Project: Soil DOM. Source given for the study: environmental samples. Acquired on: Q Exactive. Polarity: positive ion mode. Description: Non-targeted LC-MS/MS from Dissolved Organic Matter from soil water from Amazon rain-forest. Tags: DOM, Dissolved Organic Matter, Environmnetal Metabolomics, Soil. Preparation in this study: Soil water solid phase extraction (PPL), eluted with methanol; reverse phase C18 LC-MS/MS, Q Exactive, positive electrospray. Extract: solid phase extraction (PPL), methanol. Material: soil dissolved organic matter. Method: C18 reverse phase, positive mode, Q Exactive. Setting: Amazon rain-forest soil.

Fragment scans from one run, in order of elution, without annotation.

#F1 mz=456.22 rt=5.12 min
|M/Z|abundance|
|:-:|:-:|
|325.106|692|
|353.100|618|
|371.111|486|
|375.141|597|
|389.120|999|
|393.151|523|
|403.129|503|
|403.182|490|
|421.143|953|
|439.158|529|

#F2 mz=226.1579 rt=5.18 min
|M/Z|abundance|
|:-:|:-:|
|91.054|999|
|134.096|164|
|181.100|165|
|226.158|558|

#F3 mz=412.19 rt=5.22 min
|M/Z|abundance|
|:-:|:-:|
|313.142|338|
|331.115|316|
|331.152|475|
|349.126|359|
|349.164|324|
|359.147|613|
|377.120|493|
|377.158|999|
|395.122|341|
|395.174|524|

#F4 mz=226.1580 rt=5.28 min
|M/Z|abundance|
|:-:|:-:|
|91.054|999|
|134.096|169|
|181.100|169|
|226.158|566|

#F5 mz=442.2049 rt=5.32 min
|M/Z|abundance|
|:-:|:-:|
|329.136|536|
|343.152|537|
|347.112|422|
|347.146|425|
|361.126|499|
|361.164|670|
|379.133|505|
|389.159|999|
|407.130|916|
|407.175|969|

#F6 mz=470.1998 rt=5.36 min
|M/Z|abundance|
|:-:|:-:|
|297.110|370|
|329.136|569|
|357.133|482|
|361.164|360|
|371.147|461|
|375.142|542|
|389.158|725|
|417.149|832|
|435.163|999|
|453.179|510|

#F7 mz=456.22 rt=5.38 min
|M/Z|abundance|
|:-:|:-:|
|343.117|503|
|361.124|486|
|375.141|729|
|375.182|541|
|385.164|502|
|393.151|563|
|403.128|639|
|403.179|785|
|421.140|999|
|421.187|703|

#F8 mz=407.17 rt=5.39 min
|M/Z|abundance|
|:-:|:-:|
|159.080|303|
|241.122|346|
|269.116|338|
|311.126|400|
|329.137|400|
|343.152|373|
|347.148|293|
|371.146|286|
|389.156|514|
|407.171|999|

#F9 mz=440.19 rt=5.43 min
|M/Z|abundance|
|:-:|:-:|
|299.126|397|
|327.121|319|
|345.132|358|
|359.147|471|
|377.157|480|
|387.138|566|
|387.184|403|
|405.151|999|
|405.192|330|
|423.163|502|

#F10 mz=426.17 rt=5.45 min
|M/Z|abundance|
|:-:|:-:|
|313.142|372|
|345.131|487|
|345.169|480|
|363.142|590|
|373.125|393|
|373.164|743|
|391.136|999|
|391.174|712|
|409.141|645|
|426.169|433|

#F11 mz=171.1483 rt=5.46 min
|M/Z|abundance|
|:-:|:-:|
|83.085|116|
|89.071|702|
|171.148|999|

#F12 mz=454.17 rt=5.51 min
|M/Z|abundance|
|:-:|:-:|
|355.153|315|
|359.148|384|
|373.121|311|
|373.165|438|
|391.130|292|
|391.178|297|
|401.157|586|
|419.127|332|
|419.172|999|
|437.188|399|

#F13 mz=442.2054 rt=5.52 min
|M/Z|abundance|
|:-:|:-:|
|329.138|635|
|343.153|481|
|347.115|454|
|347.147|613|
|361.127|472|
|361.165|761|
|379.179|544|
|389.159|999|
|407.130|783|
|407.173|972|

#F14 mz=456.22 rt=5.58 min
|M/Z|abundance|
|:-:|:-:|
|343.118|548|
|375.139|756|
|375.182|535|
|385.163|554|
|393.150|627|
|403.127|618|
|403.180|740|
|421.139|999|
|421.186|881|
|439.152|530|

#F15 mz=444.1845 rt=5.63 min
|M/Z|abundance|
|:-:|:-:|
|303.122|525|
|331.116|505|
|349.126|567|
|363.140|594|
|377.119|445|
|381.153|461|
|391.130|718|
|391.179|586|
|409.141|999|
|409.186|612|

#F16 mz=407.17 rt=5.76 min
|M/Z|abundance|
|:-:|:-:|
|175.074|297|
|269.115|296|
|283.131|372|
|287.126|307|
|311.126|328|
|329.137|400|
|343.151|352|
|361.165|350|
|389.157|591|
|407.169|999|

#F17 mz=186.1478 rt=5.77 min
|M/Z|abundance|
|:-:|:-:|
|91.054|213|
|93.069|231|
|95.085|728|
|109.101|772|
|119.085|502|
|134.096|142|
|136.112|80|
|137.095|920|
|154.122|353|
|186.148|999|

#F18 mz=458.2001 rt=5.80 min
|M/Z|abundance|
|:-:|:-:|
|117.054|517|
|163.075|440|
|345.132|618|
|359.147|446|
|363.143|681|
|377.158|868|
|391.138|567|
|395.170|579|
|405.150|987|
|423.163|999|

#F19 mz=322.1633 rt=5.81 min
|M/Z|abundance|
|:-:|:-:|
|154.049|134|
|168.065|98|
|182.080|46|
|187.111|29|
|216.101|31|
|230.117|65|
|245.139|28|
|276.158|134|
|304.153|137|
|322.163|999|

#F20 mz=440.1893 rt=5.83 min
|M/Z|abundance|
|:-:|:-:|
|299.126|341|
|327.121|337|
|345.132|408|
|359.145|408|
|377.158|525|
|387.137|379|
|387.184|471|
|405.148|999|
|405.192|434|
|423.159|593|

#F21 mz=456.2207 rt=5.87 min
|M/Z|abundance|
|:-:|:-:|
|343.152|532|
|357.168|496|
|361.165|498|
|375.139|692|
|375.181|434|
|393.149|561|
|403.134|483|
|403.177|847|
|421.134|536|
|421.192|999|

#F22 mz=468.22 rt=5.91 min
|M/Z|abundance|
|:-:|:-:|
|327.125|469|
|369.168|564|
|373.124|619|
|387.133|502|
|387.183|716|
|405.146|642|
|405.199|456|
|415.175|986|
|433.144|757|
|433.193|999|

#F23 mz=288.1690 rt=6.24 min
|M/Z|abundance|
|:-:|:-:|
|91.054|802|
|98.060|57|
|146.096|117|
|166.073|99|
|179.081|102|
|198.090|59|
|213.101|44|
|229.133|999|
|257.127|991|
|288.167|393|

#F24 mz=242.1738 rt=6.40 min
|M/Z|abundance|
|:-:|:-:|
|95.085|262|
|119.085|205|
|133.101|193|
|161.132|999|
|171.116|233|
|179.142|670|
|189.127|414|
|207.137|325|
|225.147|247|
|242.174|350|

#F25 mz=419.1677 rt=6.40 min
|M/Z|abundance|
|:-:|:-:|
|107.085|193|
|109.064|233|
|135.080|221|
|161.095|198|
|189.090|195|
|253.122|195|
|281.115|211|
|355.189|199|
|401.193|281|
|419.164|999|

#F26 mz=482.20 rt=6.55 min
|M/Z|abundance|
|:-:|:-:|
|123.080|422|
|135.080|410|
|191.106|369|
|369.169|376|
|401.157|384|
|401.201|488|
|419.167|391|
|429.190|530|
|447.205|999|
|465.172|371|

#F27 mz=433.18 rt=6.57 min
|M/Z|abundance|
|:-:|:-:|
|123.080|635|
|135.079|695|
|189.090|642|
|267.137|664|
|327.158|677|
|355.152|679|
|387.179|783|
|397.199|653|
|415.169|999|
|415.212|662|

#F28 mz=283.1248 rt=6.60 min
|M/Z|abundance|
|:-:|:-:|
|91.054|586|
|103.032|14|
|115.032|69|
|134.096|51|
|151.057|59|
|164.052|16|
|166.077|13|
|181.100|129|
|191.063|64|
|283.125|999|

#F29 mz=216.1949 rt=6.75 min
|M/Z|abundance|
|:-:|:-:|
|81.070|302|
|83.085|462|
|95.085|205|
|97.064|179|
|97.101|374|
|107.085|314|
|121.101|252|
|163.147|999|
|181.158|520|
|198.184|257|

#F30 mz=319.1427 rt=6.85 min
|M/Z|abundance|
|:-:|:-:|
|259.133|17|
|275.116|36|
|276.124|42|
|287.116|93|
|289.132|30|
|290.140|121|
|291.148|66|
|301.140|22|
|304.119|483|
|319.143|999|

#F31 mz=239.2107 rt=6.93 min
|M/Z|abundance|
|:-:|:-:|
|75.055|101|
|83.085|12|
|157.133|167|
|239.211|999|

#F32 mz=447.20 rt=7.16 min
|M/Z|abundance|
|:-:|:-:|
|81.070|264|
|95.085|225|
|107.085|277|
|119.085|214|
|123.080|195|
|133.100|196|
|145.101|191|
|149.096|197|
|173.095|196|
|447.204|999|

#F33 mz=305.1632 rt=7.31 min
|M/Z|abundance|
|:-:|:-:|
|275.116|111|
|288.136|7|
|289.132|11|
|290.140|110|
|305.163|999|

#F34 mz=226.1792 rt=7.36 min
|M/Z|abundance|
|:-:|:-:|
|81.070|236|
|83.085|210|
|95.085|211|
|97.101|141|
|107.085|182|
|121.101|162|
|163.147|349|
|180.174|778|
|181.158|121|
|226.179|999|

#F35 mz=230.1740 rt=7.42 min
|M/Z|abundance|
|:-:|:-:|
|93.070|39|
|97.064|56|
|107.085|69|
|135.116|267|
|152.143|155|
|153.127|205|
|163.111|66|
|170.153|54|
|180.137|68|
|198.148|999|

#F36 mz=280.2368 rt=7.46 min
|M/Z|abundance|
|:-:|:-:|
|147.116|19|
|220.205|179|
|262.227|739|
|280.237|999|

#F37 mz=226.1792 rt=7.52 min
|M/Z|abundance|
|:-:|:-:|
|81.070|561|
|84.959|204|
|93.069|273|
|95.085|615|
|107.085|417|
|131.085|434|
|149.132|222|
|162.007|323|
|173.132|999|
|191.142|228|

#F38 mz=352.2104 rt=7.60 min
|M/Z|abundance|
|:-:|:-:|
|91.054|72|
|201.163|433|
|229.158|654|
|243.173|172|
|247.169|137|
|271.168|615|
|289.178|999|
|317.173|923|
|335.147|105|
|335.184|71|

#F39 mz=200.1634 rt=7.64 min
|M/Z|abundance|
|:-:|:-:|
|81.070|999|
|85.064|572|
|95.085|980|
|105.069|153|
|119.085|164|
|121.101|139|
|123.116|182|
|147.116|630|
|165.127|478|
|183.137|232|

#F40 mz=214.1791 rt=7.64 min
|M/Z|abundance|
|:-:|:-:|
|81.070|358|
|91.054|105|
|95.085|132|
|105.069|130|
|119.085|156|
|147.116|309|
|165.127|135|
|182.153|215|
|197.153|154|
|214.179|999|

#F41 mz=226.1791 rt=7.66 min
|M/Z|abundance|
|:-:|:-:|
|79.054|211|
|81.070|681|
|93.070|302|
|95.085|689|
|107.085|480|
|121.101|206|
|131.085|477|
|149.132|230|
|162.007|205|
|173.132|999|

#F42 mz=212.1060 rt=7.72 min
|M/Z|abundance|
|:-:|:-:|
|91.054|999|
|105.033|216|
|134.059|29|
|212.106|280|

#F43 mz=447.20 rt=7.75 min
|M/Z|abundance|
|:-:|:-:|
|119.085|240|
|121.101|286|
|133.100|128|
|187.110|223|
|191.106|224|
|203.106|135|
|217.122|220|
|369.167|135|
|429.232|129|
|447.201|999|

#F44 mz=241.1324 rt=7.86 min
|M/Z|abundance|
|:-:|:-:|
|91.054|999|
|120.080|175|
|163.086|45|
|181.100|36|
|241.132|297|

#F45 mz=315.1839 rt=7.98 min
|M/Z|abundance|
|:-:|:-:|
|91.054|532|
|106.065|106|
|166.077|22|
|181.100|135|
|198.127|34|
|223.122|15|
|315.184|999|

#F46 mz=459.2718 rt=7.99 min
|M/Z|abundance|
|:-:|:-:|
|121.064|182|
|125.096|323|
|147.080|161|
|171.080|110|
|237.126|159|
|253.157|138|
|255.137|999|
|263.142|181|
|281.152|598|
|299.163|794|

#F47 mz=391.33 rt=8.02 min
|M/Z|abundance|
|:-:|:-:|
|95.085|36|
|149.023|406|
|173.095|62|
|196.169|999|
|313.178|63|
|331.151|40|
|345.167|36|
|355.190|36|
|359.147|40|
|373.200|88|

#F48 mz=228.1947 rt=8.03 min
|M/Z|abundance|
|:-:|:-:|
|81.070|387|
|83.085|359|
|95.085|999|
|97.101|280|
|109.101|633|
|119.085|186|
|133.101|231|
|175.147|754|
|193.158|321|
|228.195|137|

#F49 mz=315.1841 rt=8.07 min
|M/Z|abundance|
|:-:|:-:|
|91.054|486|
|106.065|96|
|166.077|21|
|181.100|121|
|198.127|30|
|223.123|12|
|315.184|999|

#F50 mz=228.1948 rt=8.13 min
|M/Z|abundance|
|:-:|:-:|
|81.070|406|
|83.085|371|
|95.085|999|
|97.101|287|
|109.101|665|
|119.085|197|
|133.100|244|
|175.147|759|
|193.158|318|
|228.195|150|

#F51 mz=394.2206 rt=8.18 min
|M/Z|abundance|
|:-:|:-:|
|105.069|109|
|107.049|77|
|121.064|132|
|123.080|74|
|133.064|988|
|135.080|180|
|145.064|999|
|147.080|452|
|163.075|285|
|195.101|190|

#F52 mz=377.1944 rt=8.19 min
|M/Z|abundance|
|:-:|:-:|
|105.069|170|
|121.064|133|
|133.064|999|
|135.080|270|
|145.064|866|
|147.080|434|
|163.075|181|
|299.163|162|
|359.184|175|
|377.196|258|

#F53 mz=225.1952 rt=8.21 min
|M/Z|abundance|
|:-:|:-:|
|91.054|106|
|92.057|98|
|96.080|72|
|107.085|74|
|110.096|74|
|124.111|128|
|163.147|89|
|180.174|999|
|208.169|92|
|225.195|78|

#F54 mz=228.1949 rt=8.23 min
|M/Z|abundance|
|:-:|:-:|
|81.070|409|
|83.085|366|
|95.085|999|
|97.101|273|
|109.101|668|
|119.085|192|
|133.100|224|
|175.147|748|
|193.158|310|
|228.195|142|

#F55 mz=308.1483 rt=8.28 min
|M/Z|abundance|
|:-:|:-:|
|116.052|422|
|137.041|17|
|172.115|320|
|204.087|24|
|308.148|999|

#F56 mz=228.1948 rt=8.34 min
|M/Z|abundance|
|:-:|:-:|
|81.070|395|
|83.085|356|
|95.085|999|
|97.101|250|
|109.101|619|
|111.080|137|
|119.085|175|
|133.100|215|
|175.147|727|
|193.158|279|

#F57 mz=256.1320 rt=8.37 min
|M/Z|abundance|
|:-:|:-:|
|88.039|21|
|91.054|999|
|120.080|36|
|141.000|33|
|142.003|22|
|181.100|176|
|196.140|156|
|256.132|344|

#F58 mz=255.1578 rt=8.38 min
|M/Z|abundance|
|:-:|:-:|
|109.101|164|
|137.095|55|
|139.075|122|
|141.000|47|
|149.132|120|
|151.147|109|
|158.026|57|
|167.142|88|
|195.137|999|
|255.158|96|

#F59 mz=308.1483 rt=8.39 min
|M/Z|abundance|
|:-:|:-:|
|91.054|13|
|116.052|418|
|137.041|15|
|172.115|317|
|204.086|12|
|213.090|9|
|290.174|12|
|291.155|9|
|308.148|999|

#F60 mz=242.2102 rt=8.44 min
|M/Z|abundance|
|:-:|:-:|
|81.070|606|
|83.085|631|
|95.085|999|
|97.101|554|
|107.085|200|
|109.101|842|
|123.116|401|
|179.178|265|
|189.163|436|
|242.211|406|

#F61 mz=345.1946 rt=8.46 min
|M/Z|abundance|
|:-:|:-:|
|91.054|999|
|120.080|73|
|148.075|27|
|166.077|41|
|179.085|22|
|181.100|219|
|253.133|36|
|345.196|925|

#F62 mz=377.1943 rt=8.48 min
|M/Z|abundance|
|:-:|:-:|
|105.070|158|
|119.085|94|
|121.064|134|
|133.064|999|
|135.080|183|
|145.064|861|
|147.080|364|
|163.075|150|
|359.180|126|
|377.193|120|

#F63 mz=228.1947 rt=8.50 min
|M/Z|abundance|
|:-:|:-:|
|81.070|252|
|95.085|364|
|109.101|77|
|119.085|105|
|133.101|125|
|161.132|181|
|179.142|84|
|196.169|263|
|211.168|139|
|228.195|999|

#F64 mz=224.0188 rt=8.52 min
|M/Z|abundance|
|:-:|:-:|
|113.963|27|
|141.958|31|
|148.021|104|
|159.968|30|
|162.036|122|
|166.985|131|
|167.993|218|
|181.001|52|
|182.008|150|
|224.019|999|

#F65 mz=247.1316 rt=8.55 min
|M/Z|abundance|
|:-:|:-:|
|168.093|27|
|169.100|492|
|171.080|111|
|183.116|245|
|187.111|114|
|189.090|29|
|193.101|50|
|211.111|999|
|229.121|280|
|247.132|923|

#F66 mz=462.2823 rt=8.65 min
|M/Z|abundance|
|:-:|:-:|
|138.091|224|
|166.085|172|
|185.132|201|
|245.153|194|
|348.231|247|
|376.225|193|
|412.247|296|
|426.262|999|
|444.273|432|
|462.282|219|

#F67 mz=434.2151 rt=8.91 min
|M/Z|abundance|
|:-:|:-:|
|109.101|42|
|339.158|50|
|353.209|43|
|356.184|999|
|384.179|163|
|399.174|92|
|399.218|54|
|416.206|167|
|417.230|86|
|434.216|295|

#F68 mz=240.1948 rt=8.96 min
|M/Z|abundance|
|:-:|:-:|
|81.070|440|
|83.085|261|
|95.085|999|
|97.101|205|
|109.101|583|
|119.085|215|
|175.148|617|
|193.157|384|
|222.185|219|
|240.195|679|

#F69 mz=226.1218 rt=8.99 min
|M/Z|abundance|
|:-:|:-:|
|91.054|999|
|148.075|92|
|181.100|113|
|226.122|189|

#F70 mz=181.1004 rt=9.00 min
|M/Z|abundance|
|:-:|:-:|
|103.054|16|
|111.968|27|
|116.971|41|
|141.069|57|
|153.069|97|
|165.069|282|
|166.077|689|
|179.085|108|
|181.100|999|

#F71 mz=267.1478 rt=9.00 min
|M/Z|abundance|
|:-:|:-:|
|91.054|999|
|148.075|158|
|181.100|138|
|226.122|701|

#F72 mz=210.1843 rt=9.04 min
|M/Z|abundance|
|:-:|:-:|
|81.070|112|
|83.085|54|
|93.070|36|
|95.085|146|
|107.085|27|
|109.101|57|
|121.101|33|
|133.101|28|
|163.147|33|
|210.184|999|

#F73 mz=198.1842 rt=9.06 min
|M/Z|abundance|
|:-:|:-:|
|81.070|151|
|83.085|373|
|91.054|999|
|97.101|269|
|107.085|135|
|114.091|131|
|121.101|119|
|163.148|503|
|181.158|318|
|198.184|613|

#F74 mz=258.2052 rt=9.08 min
|M/Z|abundance|
|:-:|:-:|
|81.070|103|
|83.085|75|
|95.085|83|
|107.085|81|
|163.147|232|
|173.132|92|
|180.174|252|
|181.158|112|
|208.169|72|
|226.179|999|

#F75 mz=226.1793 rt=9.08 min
|M/Z|abundance|
|:-:|:-:|
|81.070|231|
|83.085|194|
|91.054|497|
|95.085|200|
|97.101|140|
|107.085|183|
|121.101|153|
|163.148|336|
|180.174|693|
|226.179|999|

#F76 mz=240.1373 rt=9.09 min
|M/Z|abundance|
|:-:|:-:|
|91.054|999|
|106.065|40|
|120.080|189|
|179.993|80|
|181.100|216|
|207.988|79|
|240.137|402|

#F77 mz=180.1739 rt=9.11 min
|M/Z|abundance|
|:-:|:-:|
|97.991|999|
|113.963|81|
|116.001|860|
|134.012|126|
|180.174|337|

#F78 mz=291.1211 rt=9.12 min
|M/Z|abundance|
|:-:|:-:|
|157.100|197|
|185.095|306|
|213.090|204|
|223.074|237|
|231.101|102|
|241.085|999|
|255.100|217|
|259.095|890|
|273.111|147|
|291.121|534|

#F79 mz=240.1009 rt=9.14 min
|M/Z|abundance|
|:-:|:-:|
|91.054|999|
|120.080|24|
|148.038|46|
|162.054|234|
|181.100|26|
|240.101|357|

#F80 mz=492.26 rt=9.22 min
|M/Z|abundance|
|:-:|:-:|
|121.101|29|
|191.107|48|
|289.134|59|
|304.155|27|
|305.164|308|
|434.222|80|
|457.257|74|
|462.216|30|
|477.239|934|
|492.264|999|

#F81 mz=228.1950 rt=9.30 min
|M/Z|abundance|
|:-:|:-:|
|81.070|409|
|83.085|329|
|93.069|125|
|95.085|999|
|97.101|264|
|109.101|643|
|119.085|187|
|133.100|221|
|175.147|592|
|193.158|238|

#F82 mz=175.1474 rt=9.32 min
|M/Z|abundance|
|:-:|:-:|
|81.070|124|
|91.054|116|
|93.070|128|
|95.085|106|
|105.069|135|
|107.085|61|
|119.085|256|
|133.101|303|
|147.116|169|
|175.147|999|

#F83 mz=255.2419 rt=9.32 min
|M/Z|abundance|
|:-:|:-:|
|81.070|31|
|95.085|55|
|97.101|18|
|109.101|37|
|130.159|68|
|195.137|82|
|210.184|683|
|237.183|23|
|238.216|440|
|255.242|999|

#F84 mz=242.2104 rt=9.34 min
|M/Z|abundance|
|:-:|:-:|
|81.070|131|
|83.085|84|
|93.070|75|
|95.085|217|
|109.101|133|
|133.101|72|
|175.147|130|
|210.184|251|
|225.184|85|
|242.210|999|

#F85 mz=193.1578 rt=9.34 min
|M/Z|abundance|
|:-:|:-:|
|81.070|236|
|93.069|182|
|95.085|347|
|109.101|221|
|119.085|253|
|133.101|308|
|147.116|201|
|149.132|174|
|175.148|858|
|193.158|999|

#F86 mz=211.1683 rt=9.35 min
|M/Z|abundance|
|:-:|:-:|
|81.070|448|
|83.049|995|
|83.085|389|
|84.052|642|
|95.085|989|
|109.101|535|
|119.085|463|
|133.101|357|
|175.148|999|
|193.159|350|

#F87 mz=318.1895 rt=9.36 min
|M/Z|abundance|
|:-:|:-:|
|91.054|122|
|113.059|999|

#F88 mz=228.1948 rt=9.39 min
|M/Z|abundance|
|:-:|:-:|
|81.070|416|
|83.085|400|
|95.085|999|
|97.101|282|
|109.101|676|
|119.085|205|
|133.101|265|
|175.147|806|
|193.158|334|
|228.196|167|

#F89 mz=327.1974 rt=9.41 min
|M/Z|abundance|
|:-:|:-:|
|89.005|539|
|91.054|450|
|93.070|655|
|95.085|502|
|98.984|665|
|119.085|531|
|145.068|802|
|277.215|999|
|309.186|730|
|327.197|464|

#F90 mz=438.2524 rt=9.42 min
|M/Z|abundance|
|:-:|:-:|
|95.085|12|
|134.096|330|
|265.132|15|
|305.163|509|
|343.190|11|
|345.196|39|
|403.212|22|
|438.252|999|

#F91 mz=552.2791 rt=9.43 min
|M/Z|abundance|
|:-:|:-:|
|81.070|202|
|95.085|298|
|119.085|219|
|133.101|264|
|145.101|223|
|147.116|221|
|203.142|207|
|205.122|209|
|233.153|225|
|552.279|999|

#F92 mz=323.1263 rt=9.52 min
|M/Z|abundance|
|:-:|:-:|
|263.105|999|
|291.100|482|
|323.128|199|

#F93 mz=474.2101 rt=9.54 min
|M/Z|abundance|
|:-:|:-:|
|91.054|60|
|123.080|76|
|237.127|70|
|263.105|173|
|281.116|241|
|299.126|218|
|327.121|69|
|345.133|131|
|439.247|58|
|457.183|999|

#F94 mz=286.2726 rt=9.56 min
|M/Z|abundance|
|:-:|:-:|
|86.060|58|
|100.075|137|
|268.262|999|
|269.153|23|
|286.274|291|

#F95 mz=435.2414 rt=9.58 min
|M/Z|abundance|
|:-:|:-:|
|91.054|621|
|181.100|119|
|210.127|999|
|435.242|198|

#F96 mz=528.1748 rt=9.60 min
|M/Z|abundance|
|:-:|:-:|
|151.075|20|
|158.096|120|
|187.110|18|
|205.054|40|
|205.121|18|
|267.093|22|
|315.184|634|
|330.206|73|
|493.221|18|
|528.174|999|

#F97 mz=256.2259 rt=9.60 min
|M/Z|abundance|
|:-:|:-:|
|81.070|614|
|83.085|465|
|95.085|999|
|97.101|599|
|109.101|471|
|111.116|251|
|121.101|428|
|147.116|251|
|203.179|641|
|221.190|344|

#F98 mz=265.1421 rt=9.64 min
|M/Z|abundance|
|:-:|:-:|
|115.075|28|
|121.028|83|
|143.070|35|
|149.059|861|
|205.121|907|
|233.116|999|
|265.142|22|

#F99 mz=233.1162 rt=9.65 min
|M/Z|abundance|
|:-:|:-:|
|121.028|185|
|145.101|98|
|149.059|999|
|173.096|62|
|173.132|75|
|177.090|38|
|187.148|70|
|205.121|762|
|215.142|64|
|233.116|337|

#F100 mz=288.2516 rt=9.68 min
|M/Z|abundance|
|:-:|:-:|
|88.075|501|
|91.054|141|
|95.085|53|
|105.033|36|
|106.086|999|
|214.092|42|
|227.200|257|
|270.241|60|
|270.277|92|
|288.253|153|

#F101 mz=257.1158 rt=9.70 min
|M/Z|abundance|
|:-:|:-:|
|105.033|999|
|211.057|27|
|225.072|24|
|229.121|122|
|240.096|301|
|257.117|178|

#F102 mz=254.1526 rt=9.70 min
|M/Z|abundance|
|:-:|:-:|
|86.060|31|
|91.054|999|
|106.065|57|
|120.080|198|
|181.100|241|
|236.114|30|
|254.153|494|

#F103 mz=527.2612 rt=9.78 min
|M/Z|abundance|
|:-:|:-:|
|107.085|105|
|109.100|93|
|119.085|99|
|133.100|89|
|135.080|89|
|145.100|121|
|159.115|88|
|173.094|88|
|495.233|86|
|527.259|999|

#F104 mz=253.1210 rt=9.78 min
|M/Z|abundance|
|:-:|:-:|
|105.033|57|
|175.075|888|
|178.077|21|
|207.080|95|
|220.088|40|
|235.111|999|
|253.121|789|

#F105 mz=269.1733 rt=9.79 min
|M/Z|abundance|
|:-:|:-:|
|109.101|170|
|135.080|116|
|137.095|80|
|139.075|105|
|149.132|122|
|151.148|99|
|167.142|84|
|191.142|86|
|195.137|999|
|269.173|160|

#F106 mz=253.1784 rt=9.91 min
|M/Z|abundance|
|:-:|:-:|
|95.049|26|
|97.028|74|
|99.044|23|
|123.044|67|
|141.054|407|
|151.111|31|
|179.106|151|
|197.116|999|
|253.179|173|

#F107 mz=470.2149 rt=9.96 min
|M/Z|abundance|
|:-:|:-:|
|89.059|122|
|284.089|155|
|286.106|93|
|314.101|133|
|358.143|155|
|374.174|294|
|386.137|177|
|387.146|115|
|402.168|999|
|420.178|879|

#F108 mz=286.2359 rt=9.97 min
|M/Z|abundance|
|:-:|:-:|
|81.070|56|
|95.085|103|
|109.101|85|
|121.101|80|
|135.116|78|
|191.178|123|
|208.205|151|
|209.189|65|
|236.200|61|
|254.210|999|

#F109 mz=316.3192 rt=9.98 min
|M/Z|abundance|
|:-:|:-:|
|85.101|21|
|88.075|153|
|106.086|248|
|255.231|19|
|298.308|11|
|316.319|999|

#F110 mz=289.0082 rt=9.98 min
|M/Z|abundance|
|:-:|:-:|
|83.085|25|
|85.101|287|
|91.054|23|
|224.040|85|
|225.047|693|
|229.122|57|
|229.158|27|
|241.042|33|
|271.042|164|
|289.008|999|

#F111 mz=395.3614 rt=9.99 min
|M/Z|abundance|
|:-:|:-:|
|81.069|24|
|91.054|32|
|95.085|14|
|107.085|13|
|121.100|13|
|180.174|40|
|197.200|517|
|198.184|34|
|377.351|334|
|395.361|999|

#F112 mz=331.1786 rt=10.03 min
|M/Z|abundance|
|:-:|:-:|
|91.054|999|
|106.065|64|
|120.080|57|
|181.100|97|
|198.127|190|
|331.179|294|

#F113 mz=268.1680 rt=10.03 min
|M/Z|abundance|
|:-:|:-:|
|91.054|999|
|100.075|43|
|106.065|70|
|120.080|200|
|166.077|24|
|181.100|285|
|268.168|650|

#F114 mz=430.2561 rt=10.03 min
|M/Z|abundance|
|:-:|:-:|
|156.101|210|
|168.101|254|
|189.163|202|
|197.132|231|
|200.090|484|
|239.142|999|
|352.226|894|
|370.236|772|
|388.246|481|
|430.262|222|

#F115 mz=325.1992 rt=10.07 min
|M/Z|abundance|
|:-:|:-:|
|111.043|52|
|115.038|29|
|153.054|84|
|181.048|54|
|191.106|52|
|209.116|999|
|237.111|902|
|269.137|196|
|293.173|79|
|325.199|52|

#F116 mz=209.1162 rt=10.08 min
|M/Z|abundance|
|:-:|:-:|
|83.049|98|
|109.028|74|
|111.044|238|
|125.059|145|
|150.065|64|
|153.054|255|
|163.111|104|
|181.122|251|
|191.106|208|
|209.116|999|

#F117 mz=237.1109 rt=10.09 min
|M/Z|abundance|
|:-:|:-:|
|83.049|45|
|111.044|175|
|125.059|52|
|153.054|182|
|163.111|48|
|181.049|78|
|181.121|88|
|191.106|168|
|209.116|999|
|237.110|149|

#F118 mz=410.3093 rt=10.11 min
|M/Z|abundance|
|:-:|:-:|
|85.101|440|
|87.044|204|
|89.059|295|
|103.038|999|
|103.075|603|
|121.085|196|
|131.070|177|
|133.085|331|
|207.122|369|
|253.127|258|
